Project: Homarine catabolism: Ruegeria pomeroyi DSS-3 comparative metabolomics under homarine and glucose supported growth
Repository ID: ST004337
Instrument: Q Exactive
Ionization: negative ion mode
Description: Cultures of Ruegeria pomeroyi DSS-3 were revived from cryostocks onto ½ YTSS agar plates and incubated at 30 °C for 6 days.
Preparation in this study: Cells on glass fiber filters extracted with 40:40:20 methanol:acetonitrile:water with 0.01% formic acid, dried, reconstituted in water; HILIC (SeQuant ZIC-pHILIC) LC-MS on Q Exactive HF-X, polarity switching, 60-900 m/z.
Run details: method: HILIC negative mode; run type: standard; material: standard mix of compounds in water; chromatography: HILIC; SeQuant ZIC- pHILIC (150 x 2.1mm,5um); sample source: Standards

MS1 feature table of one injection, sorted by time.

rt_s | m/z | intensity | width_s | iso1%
271 | 161.0824 | 9.2e4 | 9 | -
271 | 225.0891 | 8.9e4 | 12 | -
271 | 202.0729 | 7.1e4 | 30 | -
271 | 204.0881 | 6.8e4 | 18 | -
271 | 161.0460 | 6.8e4 | 6 | -
271 | 200.0936 | 6.5e4 | 16 | -
271 | 107.0370 | 6.1e4 | 28 | -
271 | 94.0286 | 6.0e4 | 6 | -
271 | 98.0348 | 5.9e4 | 13 | -
271 | 160.0508 | 5.9e4 | 15 | -
271 | 174.0777 | 5.9e4 | 11 | -
271 | 85.0395 | 5.7e4 | 20 | -
271 | 146.0350 | 5.6e4 | 5 | -
271 | 88.9868 | 5.1e4 | 58 | -
271 | 61.0267 | 4.6e4 | 24 | -
272 | 133.0509 | 2.2e5 | 5 | -
273 | 121.0508 | 2.8e5 | 9 | -
273 | 130.0400 | 2.7e5 | 5 | -
273 | 131.0353 | 2.3e5 | 6 | -
273 | 157.0510 | 1.8e5 | 7 | -
273 | 186.0778 | 1.6e5 | 15 | -
273 | 210.0781 | 1.0e5 | 4 | -
273 | 133.0397 | 6.4e4 | 6 | -
273 | 89.0133 | 6.2e4 | 17 | -
273 | 133.0590 | 5.7e4 | 8 | -
273 | 108.0385 | 5.2e4 | 5 | -
273 | 96.9589 | 4.0e4 | 8 | -
274 | 138.0298 | 6.0e4 | 30 | -
274 | 119.0239 | 5.1e4 | 11 | -
274 | 128.0091 | 4.0e4 | 13 | -
274 | 139.0504 | 3.8e4 | 7 | -
275 | 319.1397 | 5.4e4 | 24 | -
275 | 285.2708 | 5.2e4 | 20 | -
275 | 420.1041 | 4.9e4 | 11 | -
275 | 61.0262 | 4.3e4 | 18 | -
276 | 215.8372 | 1.1e5 | 19 | -
276 | 316.1513 | 5.9e4 | 32 | -
276 | 144.9745 | 3.8e4 | 7 | -
278 | 226.8299 | 3.0e5 | 11 | -
278 | 380.7141 | 2.1e5 | 7 | -
278 | 498.8358 | 1.7e5 | 6 | -
278 | 300.8701 | 1.6e5 | 11 | -
278 | 149.0459 | 9.9e4 | 28 | -
278 | 210.0590 | 9.8e4 | 94 | -
278 | 445.6418 | 9.7e4 | 13 | -
278 | 137.0346 | 8.5e4 | 43 | -
278 | 78.9657 | 4.2e4 | 6 | -
279 | 312.8705 | 2.6e5 | 7 | -
279 | 318.7371 | 2.0e5 | 16 | -
279 | 443.6434 | 2.0e5 | 13 | -
279 | 276.7993 | 1.9e5 | 7 | -
279 | 226.8851 | 5.8e4 | 24 | -
280 | 61.0170 | 1.2e5 | 8 | -
280 | 230.1394 | 1.2e5 | 40 | -
280 | 61.9981 | 9.0e4 | 77 | -
280 | 206.1625 | 5.5e4 | 22 | -
281 | 61.0007 | 2.8e5 | 25 | -
281 | 270.8123 | 6.1e4 | 10 | -
281 | 68.9945 | 4.2e4 | 14 | -
282 | 211.8822 | 1.0e5 | 10 | -
282 | 77.9684 | 3.5e4 | 21 | -
284 | 131.0703 | 1.3e5 | 47 | -
284 | 87.0075 | 6.3e4 | 18 | -
284 | 61.0139 | 6.0e4 | 14 | -
284 | 292.1403 | 1.0e5 | 37 | -
284 | 146.9650 | 1.0e5 | 9 | -
284 | 142.0500 | 8.9e4 | 20 | -
284 | 217.8353 | 5.4e4 | 20 | -
284 | 63.9913 | 4.9e4 | 7 | -
284 | 261.9595 | 3.6e4 | 10 | -
285 | 319.1398 | 5.7e4 | 10 | -
286 | 78.9657 | 4.3e4 | 7 | -
286 | 206.0465 | 4.1e4 | 10 | -
287 | 116.0342 | 4.2e4 | 12 | -
288 | 128.0091 | 4.6e4 | 6 | -
290 | 95.9748 | 3.9e4 | 9 | -
291 | 88.0473 | 5.9e4 | 30 | -
291 | 96.9836 | 5.2e4 | 27 | -
291 | 61.0050 | 3.9e4 | 6 | -
292 | 152.0456 | 4.0e4 | 7 | -
292 | 115.0501 | 3.7e4 | 10 | -
293 | 305.1242 | 1.5e5 | 52 | -
293 | 61.0267 | 4.5e4 | 6 | -
293 | 112.0141 | 4.3e4 | 16 | -
294 | 206.1625 | 3.7e4 | 6 | -
295 | 96.9589 | 4.4e4 | 14 | -
295 | 108.0384 | 4.3e4 | 8 | -
295 | 264.1089 | 8.8e4 | 41 | -
295 | 93.0082 | 8.3e4 | 15 | -
295 | 133.0590 | 3.6e4 | 7 | -
296 | 172.0620 | 7.7e4 | 20 | -
296 | 190.0729 | 6.1e4 | 11 | -
296 | 90.0085 | 5.9e4 | 13 | -
296 | 174.0777 | 5.1e4 | 15 | -
296 | 294.1793 | 4.5e4 | 10 | -
296 | 285.2706 | 4.3e4 | 5 | -
296 | 204.0877 | 4.2e4 | 7 | -
297 | 111.0188 | 7.7e4 | 15 | -
297 | 128.0091 | 3.8e4 | 5 | -
298 | 376.1225 | 8.4e4 | 27 | -
298 | 85.0395 | 4.9e4 | 7 | -
299 | 95.9749 | 6.7e4 | 13 | -
299 | 80.9156 | 5.0e4 | 13 | -
299 | 160.0507 | 4.2e4 | 10 | -
299 | 123.0188 | 3.7e4 | 9 | -
301 | 61.0161 | 1.3e5 | 16 | -
301 | 186.1492 | 7.5e4 | 42 | -
301 | 319.1393 | 4.1e4 | 6 | -
303 | 128.0342 | 7.2e4 | 26 | -
303 | 164.0343 | 4.2e4 | 6 | -
304 | 144.9745 | 5.9e4 | 8 | -
304 | 170.9960 | 4.5e4 | 27 | -
305 | 124.0505 | 2.1e5 | 6 | -
305 | 61.0013 | 1.8e5 | 6 | -
305 | 162.0665 | 1.1e5 | 4 | -
305 | 162.0776 | 8.4e4 | 12 | -
305 | 161.0825 | 8.2e4 | 12 | -
306 | 135.0432 | 2.4e5 | 18 | -
306 | 214.0797 | 1.3e5 | 54 | -
306 | 171.1018 | 4.9e4 | 6 | -
306 | 89.0133 | 4.2e4 | 13 | -
307 | 117.0545 | 1.9e5 | 34 | -
307 | 214.0811 | 1.4e5 | 34 | -
307 | 115.0025 | 6.0e4 | 20 | -
307 | 88.9868 | 5.7e4 | 21 | -
307 | 123.9010 | 5.0e4 | 23 | -
307 | 78.9177 | 6.1e4 | 19 | -
309 | 105.0446 | 2.8e5 | 13 | -
310 | 122.0349 | 1.6e5 | 13 | -
311 | 197.0422 | 2.3e5 | 22 | -
312 | 168.0493 | 8.2e4 | 24 | -
312 | 123.9087 | 5.4e4 | 16 | -
313 | 143.0704 | 1.3e5 | 46 | -
313 | 281.2485 | 1.2e5 | 27 | -
313 | 319.1397 | 6.0e4 | 6 | -
314 | 226.8782 | 9.3e4 | 20 | -
314 | 69.0082 | 8.8e4 | 10 | -
314 | 238.1276 | 8.2e4 | 23 | -
315 | 100.9844 | 1.3e5 | 8 | -
315 | 194.9394 | 6.1e4 | 17 | -
316 | 61.0167 | 1.3e5 | 12 | -
316 | 311.1687 | 7.9e4 | 83 | -
316 | 80.0106 | 7.8e4 | 25 | -
317 | 473.2825 | 1.6e5 | 23 | -
317 | 146.0715 | 1.1e5 | 10 | -
318 | 145.0510 | 3.8e5 | 7 | -
318 | 187.0605 | 2.8e5 | 44 | -
318 | 131.0353 | 2.5e5 | 4 | -
318 | 111.0552 | 2.5e5 | 7 | -
318 | 171.0669 | 2.3e5 | 6 | -
318 | 150.0664 | 2.2e5 | 14 | -
318 | 138.0663 | 2.1e5 | 8 | -
318 | 157.0510 | 1.6e5 | 10 | -
318 | 95.0239 | 1.5e5 | 14 | -
318 | 135.0665 | 1.3e5 | 11 | -
318 | 96.0555 | 1.3e5 | 11 | -
318 | 175.0617 | 1.2e5 | 12 | -
318 | 108.0555 | 1.1e5 | 10 | -
318 | 177.0774 | 1.1e5 | 13 | -
318 | 173.0823 | 1.1e5 | 10 | -
318 | 134.0713 | 1.1e5 | 21 | -
318 | 198.0780 | 8.5e4 | 10 | -
318 | 116.0243 | 7.4e4 | 10 | -
319 | 65.0133 | 3.9e5 | 17 | -
319 | 114.0185 | 1.0e5 | 12 | -
319 | 122.9664 | 6.9e4 | 8 | -
320 | 107.0239 | 1.2e5 | 21 | -
320 | 74.0235 | 1.2e5 | 17 | -
320 | 162.0664 | 8.3e4 | 9 | -
321 | 154.9464 | 1.4e5 | 31 | -
322 | 111.0188 | 7.8e4 | 23 | -
323 | 325.1842 | 9.4e4 | 11 | -
323 | 95.9749 | 8.3e4 | 7 | -
323 | 87.0073 | 6.3e4 | 10 | -
325 | 184.0068 | 1.3e5 | 29 | -
325 | 141.0005 | 1.2e5 | 47 | -
327 | 115.0025 | 8.8e4 | 17 | -
328 | 100.9843 | 1.2e5 | 12 | -
328 | 138.0187 | 9.6e4 | 31 | -
329 | 61.0006 | 3.6e5 | 36 | -
329 | 61.0165 | 1.0e5 | 8 | -
329 | 101.0765 | 9.7e4 | 6 | -
329 | 248.0798 | 8.7e4 | 6 | -
330 | 129.0546 | 8.1e4 | 7 | -
331 | 100.7607 | 1.7e5 | 9 | -
333 | 95.9789 | 3.1e5 | 206 | -
333 | 61.0360 | 1.4e5 | 18 | -
333 | 101.1172 | 1.3e5 | 10 | -
333 | 61.9981 | 1.1e5 | 21 | -
333 | 123.9524 | 1.0e5 | 6 | -
333 | 144.0557 | 8.6e4 | 7 | -
334 | 171.1382 | 1.2e5 | 36 | -
335 | 135.0302 | 1.0e5 | 9 | -
336 | 214.0801 | 1.8e5 | 35 | -
337 | 173.0825 | 1.7e5 | 7 | -
337 | 162.0664 | 1.5e5 | 8 | -
338 | 95.0239 | 1.4e5 | 15 | -
339 | 100.9693 | 1.3e5 | 6 | -
339 | 221.1543 | 1.3e5 | 28 | -
340 | 66.0085 | 3.4e5 | 27 | -
